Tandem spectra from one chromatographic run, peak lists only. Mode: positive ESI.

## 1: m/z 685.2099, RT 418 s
(221.1719,80)
(267.0139,73)
(341.0582,235)
(342.0357,290)
(356.0865,199)
(429.0283,590)
(430.0704,915)
(503.2742,66)
(600.2249,52)
(616.9521,109)
(626.6562,87)
(627.2877,79)
(667.2545,999)
(667.9846,70)

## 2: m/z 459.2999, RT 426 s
(116.9672,136)
(134.0070,159)
(157.9740,107)
(173.0478,56)
(174.0018,50)
(174.9290,999)
(390.9702,67)
(401.2164,381)

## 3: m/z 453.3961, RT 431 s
(109.1361,331)
(183.1441,832)
(197.0432,898)
(226.2766,180)
(238.0775,258)
(311.0442,144)
(316.9581,133)
(384.7351,189)
(393.3173,143)
(406.9881,500)
(408.1373,173)
(409.1323,166)
(411.3979,139)
(435.1677,999)

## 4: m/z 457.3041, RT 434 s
(114.9480,153)
(131.9923,136)
(155.9757,120)
(172.9480,999)
(388.9677,52)
(399.3084,376)

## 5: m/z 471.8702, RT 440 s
(133.0518,132)
(172.9537,108)
(188.0792,257)
(226.8650,118)
(319.2722,185)
(359.1516,999)
(404.4105,90)
(411.2272,92)
(425.3152,111)
(425.9827,251)
(427.2770,215)
(435.6774,117)
(453.7176,514)
(454.4176,400)

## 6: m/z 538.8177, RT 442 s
(265.2246,44)
(281.1341,100)
(283.1740,127)
(410.2765,67)
(470.8298,100)
(482.4966,47)
(492.4338,71)
(493.4067,45)
(495.0007,126)
(505.1344,144)
(520.1630,218)
(520.8557,999)
(521.5667,84)
(522.0987,94)

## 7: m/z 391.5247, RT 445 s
(148.9762,999)
(166.9357,283)
(208.9641,106)
(240.9517,228)
(251.1355,100)
(279.0631,418)
(322.9639,106)
(331.7711,110)
(332.9112,224)
(334.0254,343)
(344.9519,109)
(350.7614,102)
(373.2261,313)
(374.0037,107)

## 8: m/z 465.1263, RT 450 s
(133.1560,102)
(171.1583,83)
(177.1897,61)
(264.1978,999)
(283.1460,364)
(329.2415,65)
(397.3508,96)
(399.3721,50)
(419.1192,120)
(421.2019,60)
(434.3644,53)
(446.4675,305)
(447.2519,103)
(448.2812,56)

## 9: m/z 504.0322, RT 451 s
(221.2404,172)
(222.0398,92)
(253.8652,41)
(280.9601,602)
(282.0893,999)
(290.8158,48)
(333.9023,61)
(342.1854,57)
(359.4444,82)
(415.0282,132)
(416.1027,216)
(485.4098,135)
(486.2428,71)
(486.9947,66)

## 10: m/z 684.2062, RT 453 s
(220.9224,64)
(267.0688,68)
(341.1149,221)
(355.1007,169)
(429.0623,999)
(667.5009,167)

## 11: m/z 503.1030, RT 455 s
(221.0805,127)
(280.9631,999)
(341.0677,66)
(414.8976,248)
(434.8438,70)
(447.3857,44)
(485.2170,107)

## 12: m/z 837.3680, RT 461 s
(306.2402,44)
(651.4898,999)
(652.5574,290)
(695.4491,223)
(748.0458,48)
(749.5920,158)
(775.8607,41)
(777.3732,98)
(800.3171,45)
(813.0113,107)
(818.3135,162)
(818.9474,100)

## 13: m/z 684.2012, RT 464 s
(221.1254,41)
(341.0752,205)
(354.9884,183)
(429.0425,999)
(666.9974,42)

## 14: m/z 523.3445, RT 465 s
(210.7728,116)
(284.2727,40)
(385.3636,47)
(454.7724,92)
(476.9586,213)
(477.7683,111)
(489.3126,75)
(505.5648,999)

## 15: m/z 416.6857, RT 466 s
(188.9616,50)
(219.1465,51)
(222.0437,54)
(289.0945,72)
(326.9298,328)
(328.0584,999)
(329.0788,482)
(341.9550,72)
(346.7708,62)
(354.3711,81)
(370.3593,87)
(372.0503,57)
(398.1448,279)
(398.8546,159)

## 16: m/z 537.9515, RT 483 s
(266.2293,69)
(281.1393,183)
(282.1346,187)
(283.2874,114)
(313.2356,52)
(464.4983,85)
(476.3895,78)
(491.9410,180)
(493.3142,79)
(496.0905,105)
(503.9981,189)
(519.4135,534)
(520.0057,999)
(520.9304,713)

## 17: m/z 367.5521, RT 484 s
(107.0516,116)
(153.9955,269)
(230.9468,136)
(257.2854,194)
(281.8513,591)
(288.9613,116)
(297.2007,217)
(299.7808,524)
(317.0837,170)
(320.9102,201)
(337.7602,120)
(349.0309,999)
(350.1609,903)
(351.0518,125)

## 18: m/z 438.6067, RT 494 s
(164.8690,47)
(209.2293,42)
(255.0435,49)
(354.2233,53)
(369.9632,116)
(370.8550,251)
(378.2712,83)
(379.9048,86)
(393.3133,102)
(393.9650,62)
(402.1396,45)
(419.9946,116)
(421.3681,999)

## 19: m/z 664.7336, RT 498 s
(169.1818,44)
(227.2223,64)
(237.0909,42)
(255.1289,80)
(393.2269,88)
(559.4071,168)
(619.4103,94)
(628.1318,101)
(646.2241,67)
(647.2145,999)
(648.5933,113)

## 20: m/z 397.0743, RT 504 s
(183.1818,47)
(184.1348,138)
(261.0444,100)
(284.3124,119)
(299.2271,118)
(329.3614,174)
(331.0524,112)
(334.3155,100)
(334.9553,93)
(351.0240,329)
(377.0474,132)
(378.7124,999)
(379.4126,467)
(380.4546,59)

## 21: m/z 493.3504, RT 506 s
(327.2872,333)
(349.1213,999)
(425.0859,50)
(448.1238,124)

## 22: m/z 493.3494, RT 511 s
(327.2801,282)
(349.1266,999)
(448.0737,105)

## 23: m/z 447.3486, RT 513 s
(141.0771,215)
(265.2538,77)
(288.6955,169)
(307.0193,52)
(343.0220,150)
(378.7025,58)
(405.1743,43)
(429.3895,211)
(430.3875,71)
(431.0374,999)

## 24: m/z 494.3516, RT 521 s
(327.2567,107)
(328.2767,396)
(349.2149,509)
(350.1848,999)
(426.7764,82)
(436.9547,41)
(440.8607,45)
(449.2361,79)
(475.9244,75)
(477.0982,51)

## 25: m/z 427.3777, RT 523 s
(110.9576,160)
(128.9862,525)
(269.0754,999)
(287.0512,205)
(315.2386,449)
(317.1471,63)
(324.1113,54)
(341.8262,41)
(359.0388,185)
(359.8982,107)
(380.8669,109)
(384.1064,48)
(408.0727,55)
(409.2216,354)

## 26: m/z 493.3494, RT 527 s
(327.3146,232)
(349.1437,999)
(448.0998,137)

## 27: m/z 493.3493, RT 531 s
(327.1905,286)
(349.1149,999)
(424.9804,43)
(448.1956,130)

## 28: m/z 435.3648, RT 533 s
(109.1010,288)
(201.2411,397)
(233.2414,555)
(322.8351,941)
(323.4035,800)
(366.8134,999)
(367.3708,293)
(375.1978,206)
(379.3585,526)
(389.2046,272)
(392.3185,185)
(393.3790,799)
(416.4002,267)
(417.3345,971)

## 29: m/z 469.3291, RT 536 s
(170.9517,91)
(329.2111,999)
(341.1040,191)
(387.1818,42)
(401.0269,661)
(401.8722,84)
(415.7681,83)
(451.3278,687)
(452.3416,556)

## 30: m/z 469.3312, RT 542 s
(135.1345,44)
(255.2265,43)
(264.8654,57)
(329.1236,999)
(332.9907,69)
(357.1798,71)
(367.2343,48)
(369.0953,98)
(401.8392,146)
(433.4265,177)
(441.2215,57)
(451.2719,105)
(451.9553,136)
(452.4584,113)

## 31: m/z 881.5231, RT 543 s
(282.9811,245)
(355.3636,67)
(511.2189,137)
(621.4416,444)
(625.3062,140)
(696.4492,733)
(793.4222,487)
(794.5452,999)
(857.6364,72)
(862.8622,106)
(863.5826,344)
(872.3636,51)

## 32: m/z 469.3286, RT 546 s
(188.8575,82)
(304.0399,56)
(325.3184,51)
(329.2122,999)
(333.0100,179)
(368.2211,83)
(387.0485,76)
(400.1354,71)
(400.7853,187)
(401.7164,85)
(423.6804,90)
(425.3630,95)
(429.3181,62)
(450.9926,565)

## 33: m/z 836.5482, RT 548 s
(385.4627,47)
(651.3607,999)
(695.4731,338)
(738.6494,82)
(749.6573,124)
(777.6290,65)
(818.3196,46)

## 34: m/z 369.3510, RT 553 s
(135.1340,451)
(147.0023,559)
(149.1323,465)
(161.0238,709)
(175.1294,372)
(189.1251,558)
(217.2266,330)
(233.0992,543)
(243.1093,999)
(257.1997,306)
(259.2202,433)
(281.0787,421)
(287.2604,459)
(327.0408,530)

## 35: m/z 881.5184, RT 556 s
(283.1353,64)
(401.1452,53)
(473.1400,61)
(597.8508,52)
(599.6785,43)
(621.5558,594)
(695.4958,67)
(696.4454,999)
(794.4518,249)
(813.5305,99)
(821.4127,56)
(834.7473,97)
(845.1467,59)
(863.0306,125)

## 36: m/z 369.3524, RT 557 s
(134.9667,545)
(147.1112,750)
(161.0186,588)
(189.1649,570)
(203.1941,450)
(215.1611,736)
(229.1383,429)
(233.1645,629)
(243.0739,999)
(257.2711,414)
(259.2621,393)
(281.1070,547)
(287.2458,526)
(327.0940,426)

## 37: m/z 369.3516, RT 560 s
(135.0871,601)
(147.1246,977)
(149.0176,520)
(161.1224,585)
(189.1301,487)
(203.0762,644)
(215.1117,444)
(233.2006,735)
(243.2388,999)
(257.1911,703)
(259.2993,755)
(273.2473,495)
(287.2328,646)
(327.1114,573)

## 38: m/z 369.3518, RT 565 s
(135.1610,651)
(146.9984,627)
(161.1183,809)
(175.0945,431)
(189.1413,503)
(203.1092,572)
(215.1761,552)
(219.0640,384)
(229.1248,433)
(233.2083,428)
(243.2032,999)
(257.1715,663)
(259.2253,555)
(287.1393,537)

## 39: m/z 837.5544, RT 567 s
(651.4203,142)
(652.5096,999)
(696.5161,317)
(778.6363,131)
(813.9937,51)
(819.9362,58)

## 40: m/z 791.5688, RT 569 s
(605.5505,141)
(606.4582,999)
(650.3658,349)
(654.6854,43)
(773.4254,118)
(774.5483,69)

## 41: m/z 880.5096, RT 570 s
(552.2703,69)
(695.3452,999)
(782.6121,59)
(793.2371,256)
(793.7687,165)

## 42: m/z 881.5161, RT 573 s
(283.0212,197)
(621.5143,464)
(696.4147,999)
(731.5499,44)
(793.4975,181)
(794.5289,267)

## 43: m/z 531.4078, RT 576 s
(184.9832,71)
(273.1548,482)
(291.0239,182)
(345.1066,999)
(513.0878,527)

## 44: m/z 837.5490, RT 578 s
(651.3828,108)
(652.5260,999)
(696.4368,430)
(750.0641,49)
(778.7487,94)

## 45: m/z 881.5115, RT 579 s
(283.0500,316)
(542.6011,43)
(621.5658,581)
(695.6259,107)
(696.4226,999)
(697.1287,45)
(793.5389,223)
(794.4126,668)
(862.5845,55)

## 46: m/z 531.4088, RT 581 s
(167.0776,56)
(273.1055,467)
(291.0245,175)
(345.1222,999)
(513.1324,531)

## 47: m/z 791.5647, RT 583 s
(605.5390,104)
(606.5723,999)
(649.4664,55)
(650.5198,578)
(754.0831,72)
(773.7232,64)

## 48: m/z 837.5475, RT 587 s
(651.6348,112)
(652.4083,999)
(696.4755,455)
(777.9794,79)
(778.7811,52)

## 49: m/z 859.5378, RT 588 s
(269.1818,64)
(343.0471,156)
(555.1371,167)
(657.3148,194)
(673.6364,67)
(674.6414,999)
(692.3256,136)
(723.0468,141)
(761.8582,158)
(772.0427,117)
(813.9476,148)
(816.2728,73)
(827.6870,252)
(840.6811,180)

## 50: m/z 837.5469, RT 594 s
(652.4598,999)
(696.4752,371)
(778.4348,123)

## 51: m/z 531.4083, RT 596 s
(273.0408,499)
(291.0663,204)
(345.0832,999)
(513.0216,487)

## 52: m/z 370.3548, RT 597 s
(135.0038,617)
(147.0390,648)
(161.1308,762)
(175.0310,452)
(189.1374,466)
(203.1111,534)
(215.1880,503)
(229.0911,428)
(233.1185,479)
(243.1879,999)
(244.2095,558)
(257.1277,531)
(259.1611,435)
(273.1701,421)

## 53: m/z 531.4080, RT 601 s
(167.0026,66)
(273.2195,526)
(291.0811,168)
(345.1055,999)
(513.0962,331)

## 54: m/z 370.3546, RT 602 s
(134.9886,743)
(147.0123,651)
(161.0191,942)
(175.0260,507)
(189.1864,750)
(203.1536,552)
(215.0936,510)
(229.0633,493)
(243.1545,999)
(244.1932,744)
(257.2291,605)
(258.1663,498)
(259.1572,558)
(287.1854,568)

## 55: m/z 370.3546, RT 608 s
(135.0728,761)
(147.0168,615)
(149.1223,432)
(161.0142,711)
(175.1919,528)
(189.1168,398)
(203.1740,483)
(204.1905,365)
(215.1480,448)
(243.1233,999)
(244.1125,864)
(257.2276,517)
(258.1749,396)
(259.1091,493)

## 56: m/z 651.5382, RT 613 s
(171.0585,162)
(209.1867,159)
(213.0760,192)
(219.0805,176)
(227.2442,630)
(341.3574,999)
(355.1725,155)
(367.2632,165)
(497.7946,209)
(524.9852,158)
(582.7744,196)
(604.8212,175)
(632.4376,316)
(633.2830,473)

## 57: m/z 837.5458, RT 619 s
(651.4124,122)
(652.5823,999)
(695.4932,93)
(696.3723,938)
(739.6308,41)
(819.3015,47)

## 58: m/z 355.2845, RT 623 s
(85.0049,54)
(95.0418,171)
(109.0813,51)
(126.9266,553)
(154.9902,509)
(266.9778,999)
(285.0299,133)
(286.9832,65)
(337.0943,48)

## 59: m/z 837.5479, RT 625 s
(651.5446,100)
(652.3978,999)
(695.6095,87)
(696.4136,761)
(778.6561,50)

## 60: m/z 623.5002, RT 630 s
(155.1914,120)
(169.0494,305)
(185.0628,189)
(197.1551,192)
(199.1302,228)
(209.2353,215)
(213.0934,138)
(225.1020,93)
(239.2717,382)
(281.1779,136)
(313.3077,999)
(337.2946,135)
(367.1682,139)
(605.5886,260)

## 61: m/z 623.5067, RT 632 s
(159.1878,167)
(181.0461,91)
(185.0943,115)
(209.0173,253)
(211.1690,120)
(223.0897,99)
(238.9862,176)
(313.3407,999)
(337.2328,323)
(383.0968,113)
(516.2253,96)
(567.3432,415)
(591.9137,105)
(605.1627,425)

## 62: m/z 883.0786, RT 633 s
(283.0836,123)
(284.0396,71)
(607.2303,93)
(622.6343,635)
(626.0024,165)
(697.6013,999)
(735.1333,88)
(764.4998,101)
(795.5280,953)
(865.7318,138)

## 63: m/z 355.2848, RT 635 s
(95.0696,92)
(127.0886,224)
(155.0638,275)
(266.9494,999)
(284.9038,155)
(286.7910,65)
(337.1407,64)

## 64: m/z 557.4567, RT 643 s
(136.9874,72)
(205.1731,49)
(283.1203,451)
(301.2595,180)
(489.0954,60)
(539.3649,999)
(540.3413,89)

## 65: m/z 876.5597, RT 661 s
(693.6783,152)
(755.8541,97)
(789.5502,357)
(808.5422,999)
(817.5455,200)
(818.3682,398)
(835.9508,110)
(863.8182,41)

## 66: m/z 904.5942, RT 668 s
(287.0899,290)
(304.9944,116)
(313.2646,296)
(599.4579,999)
(604.3125,80)
(766.7744,90)
(768.4116,72)
(816.5823,91)
(817.5187,366)
(836.4291,238)
(846.3186,114)
(859.5906,112)

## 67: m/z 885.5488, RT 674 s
(211.1814,65)
(552.1389,43)
(625.5559,259)
(699.4813,104)
(700.4462,999)
(759.5635,72)
(839.6805,51)
(862.2462,51)

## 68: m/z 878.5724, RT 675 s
(279.0383,119)
(578.5455,53)
(622.4109,172)
(623.4150,144)
(693.4139,152)
(706.4979,146)
(791.5468,999)
(810.4760,380)
(811.3210,211)
(817.5953,179)
(818.2772,265)
(854.4546,59)
(859.9639,155)
(860.5876,191)

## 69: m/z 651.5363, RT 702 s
(155.0455,148)
(156.9944,175)
(159.1264,107)
(169.1459,180)
(183.1371,191)
(187.1424,150)
(199.1982,155)
(201.1888,127)
(213.2025,174)
(221.1562,183)
(227.1720,168)
(339.3688,148)
(341.3541,999)
(620.9614,116)

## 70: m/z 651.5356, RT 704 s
(155.1669,157)
(164.9711,144)
(169.0973,178)
(171.0921,159)
(181.0513,117)
(183.0944,202)
(195.0620,116)
(197.0941,153)
(199.2449,138)
(209.1511,118)
(225.2227,102)
(227.2556,256)
(239.1434,111)
(341.3453,999)

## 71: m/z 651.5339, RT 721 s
(157.0914,92)
(167.0667,168)
(169.1714,227)
(171.1820,152)
(173.0822,99)
(181.2038,92)
(183.1618,114)
(195.0722,220)
(197.1889,132)
(211.1666,179)
(223.2326,121)
(227.1165,133)
(341.2378,999)
(633.8423,141)

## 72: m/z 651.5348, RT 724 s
(169.1254,155)
(171.1400,110)
(181.1027,151)
(182.9935,99)
(185.1973,97)
(195.1552,110)
(197.0749,174)
(201.1210,109)
(209.1458,201)
(211.2090,194)
(227.1568,152)
(267.2380,165)
(341.2221,999)
(367.2660,119)

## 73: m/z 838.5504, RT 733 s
(652.5488,172)
(653.4407,999)
(778.6390,195)
(819.8098,51)

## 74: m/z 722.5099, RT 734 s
(183.8889,310)
(227.2727,71)
(255.2384,668)
(273.1818,59)
(331.2219,118)
(364.3214,275)
(371.0477,211)
(558.5455,60)
(560.5845,161)
(622.7799,183)
(654.4155,154)
(685.9480,153)
(687.3533,310)
(705.3461,999)

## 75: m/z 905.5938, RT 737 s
(620.1818,44)
(661.6866,111)
(818.4952,93)
(837.5206,999)
(846.6703,113)
(853.9496,68)
(858.7273,41)
(859.3352,334)
(875.4067,67)

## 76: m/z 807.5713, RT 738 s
(183.9840,999)
(185.0569,63)
(480.3371,44)
(487.1562,140)
(552.3828,266)
(666.6165,40)
(720.5247,54)
(749.2382,63)
(765.5123,152)

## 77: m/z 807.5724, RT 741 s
(183.9521,999)
(185.0111,145)
(480.3743,55)
(487.2594,102)
(552.2650,373)
(765.6340,67)
(785.5317,40)

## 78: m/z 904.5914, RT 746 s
(686.5947,51)
(768.3212,61)
(784.5952,78)
(792.5369,176)
(808.5044,51)
(814.1434,74)
(817.5041,349)
(822.4024,47)
(836.5389,999)

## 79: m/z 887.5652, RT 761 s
(283.1197,252)
(343.2419,211)
(627.3753,999)
(673.2728,44)
(770.2281,84)
(776.3189,67)
(785.1455,88)
(802.5001,74)
(819.3931,210)
(829.2813,176)
(851.8647,59)
(868.4603,131)
(869.4660,203)

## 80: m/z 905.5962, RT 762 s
(567.2258,66)
(631.7734,85)
(683.5983,82)
(793.6876,87)
(817.5007,121)
(818.3586,121)
(836.7332,194)
(837.5970,999)
(845.5841,70)
(847.3253,86)
(888.3173,64)

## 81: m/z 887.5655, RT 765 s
(282.9608,129)
(341.3636,58)
(627.5333,999)
(655.1818,64)
(701.6364,46)
(702.1818,46)
(795.4082,94)
(810.6846,113)
(815.7273,56)
(819.3727,243)
(824.1818,55)
(829.5652,971)
(841.3609,212)
(869.2665,275)

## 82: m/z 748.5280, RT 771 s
(266.2161,107)
(364.1694,999)
(385.2089,290)
(641.6176,71)
(642.6680,46)
(730.4451,165)

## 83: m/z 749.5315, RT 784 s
(266.2686,92)
(267.1757,71)
(364.1963,999)
(365.1980,713)
(385.2330,276)
(386.3062,219)
(642.6682,60)
(731.4492,260)

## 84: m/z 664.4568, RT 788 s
(551.3143,74)
(552.2189,247)
(607.3107,151)
(608.2527,999)

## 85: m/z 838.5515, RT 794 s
(651.4877,182)
(652.5239,302)
(653.4435,999)
(778.6140,52)

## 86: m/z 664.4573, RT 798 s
(551.2389,73)
(552.2152,235)
(607.3137,123)
(608.2775,999)

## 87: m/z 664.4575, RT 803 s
(551.1884,56)
(552.1762,240)
(607.2056,116)
(608.2602,999)

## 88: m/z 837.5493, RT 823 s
(508.1921,43)
(509.2759,48)
(552.2211,108)
(553.3427,75)
(651.3881,127)
(652.4224,999)
(739.5676,55)

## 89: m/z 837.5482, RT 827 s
(487.2311,100)
(488.2586,63)
(508.2917,84)
(509.3137,62)
(552.2800,244)
(553.3097,120)
(651.5460,212)
(652.4724,999)
(739.5936,42)
(793.5308,52)
(794.5875,60)

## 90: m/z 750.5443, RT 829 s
(269.2860,67)
(361.3250,167)
(390.2409,999)
(586.6048,92)
(588.1428,77)
(588.7094,43)
(643.6796,117)
(644.6696,48)
(692.7960,77)
(707.4017,344)
(731.6506,48)
(732.5142,210)

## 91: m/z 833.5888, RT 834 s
(652.3579,51)
(670.7267,47)
(745.3891,132)
(746.5072,999)
(773.6484,43)

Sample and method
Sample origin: Mus musculus
Instrument: LTQ-FT Thermo Scientific
Study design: Lipid droplets were isolated from hepatocytes of mice that were fed normal chow, fasted, or fed a high-fat diet. Lipidomic profiles of triacylglycerols and phospholipids were compared to see how nutritional stress changes the lipid droplet lipidome.
This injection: material: hepatocyte lipid droplets; genotype: wild type; treatment: fed normal chow diet; method: TG positive mode LC-MS, LTQ ion trap
Study: MetaboLights MTBLS26 - GNPS Lipidomic analysis of lipid droplets from murine hepatocytes reveals distinct signatures for nutritional stress.
